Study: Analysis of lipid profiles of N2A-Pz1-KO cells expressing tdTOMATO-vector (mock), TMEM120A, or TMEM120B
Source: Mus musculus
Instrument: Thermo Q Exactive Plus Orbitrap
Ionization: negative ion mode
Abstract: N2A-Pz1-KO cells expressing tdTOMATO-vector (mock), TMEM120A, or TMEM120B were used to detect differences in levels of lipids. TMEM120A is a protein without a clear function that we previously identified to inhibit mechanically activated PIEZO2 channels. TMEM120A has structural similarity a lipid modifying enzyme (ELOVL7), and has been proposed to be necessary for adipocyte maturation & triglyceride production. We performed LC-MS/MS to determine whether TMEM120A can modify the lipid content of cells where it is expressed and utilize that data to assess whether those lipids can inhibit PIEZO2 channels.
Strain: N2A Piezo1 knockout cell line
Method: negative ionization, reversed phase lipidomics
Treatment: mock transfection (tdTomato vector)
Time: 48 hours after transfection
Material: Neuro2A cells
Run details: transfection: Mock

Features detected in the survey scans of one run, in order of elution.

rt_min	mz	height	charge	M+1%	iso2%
8.95	536.2988	7.2e4	-	-	-
8.95	296.0082	6.7e4	-	-	-
8.95	594.2808	5.8e4	-	-	-
8.96	346.1446	1.1e5	-	-	-
8.97	622.3338	1.1e5	-	-	-
8.97	483.2515	8.7e4	-	-	-
8.98	516.3319	2.7e5	1	35	-
9.00	557.3094	2.0e5	1	31	-
9.00	311.2226	1.4e5	-	-	-
9.00	648.3231	5.5e4	1	38	-
9.00	458.3485	1.2e5	-	-	-
9.00	216.0383	1.1e5	-	-	-
9.00	306.0449	9.0e4	-	-	-
9.00	404.3379	8.5e4	1	30	-
9.00	596.2990	5.5e4	-	-	-
9.01	491.2387	5.3e4	-	-	-
9.02	591.2912	1.4e5	1	42	-
9.02	586.3722	9.8e4	1	48	-
9.02	673.2959	4.4e4	-	-	-
9.03	647.3198	1.6e5	-	-	-
9.05	200.1736	1.0e5	-	-	-
9.05	303.1790	6.3e4	-	-	-
9.06	572.2994	3.3e5	1	36	-
9.06	227.0540	2.9e5	-	-	-
9.06	423.2514	1.1e5	-	-	-
9.06	585.3042	8.7e4	-	-	-
9.06	951.5520	7.5e4	-	-	-
9.06	237.0409	4.3e4	-	-	-
9.07	417.2102	1.8e5	-	-	-
9.07	482.2885	1.1e5	-	-	-
9.07	233.0452	6.0e4	-	-	-
9.07	284.2310	4.3e4	-	-	-
9.08	770.2895	5.1e4	-	-	-
9.08	952.5554	4.9e4	-	-	-
9.08	297.0046	4.4e4	-	-	-
9.09	438.2623	9.0e4	-	-	-
9.09	252.9978	6.3e4	-	-	-
9.09	418.2135	6.0e4	-	-	-
9.09	471.2618	5.3e4	-	-	-
9.09	331.2044	5.0e4	-	-	-
9.10	200.1736	1.3e5	-	-	-
9.10	283.2277	1.1e5	-	-	-
9.10	304.1983	5.9e4	-	-	-
9.11	351.2207	3.2e5	-	-	-
9.11	627.3495	1.8e5	-	-	-
9.11	504.4264	1.5e5	1	27	-
9.11	660.3487	1.4e5	-	-	-
9.12	305.1946	1.2e5	-	-	-
9.12	260.0452	1.1e5	-	-	-
9.12	281.1732	7.7e4	-	-	-
9.12	708.3501	5.3e4	-	-	-
9.13	684.3505	1.3e5	1	48	-
9.13	661.3522	6.5e4	-	-	-
9.13	239.0593	6.2e4	-	-	-
9.13	204.9423	5.2e4	-	-	-
9.14	250.1528	8.8e4	-	-	-
9.14	564.3303	6.0e4	-	-	-
9.15	705.3241	8.6e4	-	-	-
9.15	291.1964	4.5e4	-	-	-
9.16	583.3247	3.5e5	1	37	-
9.16	460.4004	1.6e5	-	-	-
9.16	234.0260	1.1e5	-	-	-
9.16	307.0412	5.8e4	-	-	-
9.16	742.3529	5.3e4	-	-	-
9.18	459.2514	1.6e5	-	-	-
9.18	300.2259	1.4e5	-	-	-
9.18	442.2954	1.3e5	-	-	-
9.18	517.2544	1.1e5	-	-	-
9.18	272.2311	7.0e4	-	-	-
9.19	741.3832	6.2e4	-	-	-
9.19	233.0451	4.8e4	-	-	-
9.19	220.9905	4.7e4	-	-	-
9.19	512.2776	4.4e4	-	-	-
9.19	538.3505	1.0e5	-	-	-
9.19	325.2745	4.9e4	-	-	-
9.20	548.2987	2.8e5	-	-	-
9.20	239.0595	2.4e5	-	-	-
9.20	607.2840	1.6e5	-	-	-
9.20	1019.6131	1.1e5	1	69	-
9.20	352.2241	7.4e4	-	-	-
9.20	612.3235	5.9e4	-	-	-
9.21	460.2547	6.2e4	-	-	-
9.21	612.3882	6.1e4	-	-	-
9.21	558.2367	6.0e4	-	-	-
9.21	236.0412	5.2e4	-	-	-
9.21	405.2470	4.9e4	-	-	-
9.22	1001.5668	3.3e5	1	64	-
9.22	322.2136	8.0e4	-	-	-
9.22	1044.6157	6.0e4	-	-	-
9.22	650.2682	6.0e4	-	-	-
9.22	560.2875	5.8e4	-	-	-
9.22	658.2669	4.5e4	-	-	-
9.22	317.2119	4.5e4	-	-	-
9.23	449.2671	2.8e5	-	-	-
9.23	977.5673	2.7e5	1	62	24
9.23	999.5485	1.2e5	-	-	-
9.23	585.2556	9.2e4	-	-	-
9.23	330.2648	8.6e4	-	-	-
9.23	343.2658	6.9e4	-	-	-
9.23	484.3642	6.3e4	-	-	-
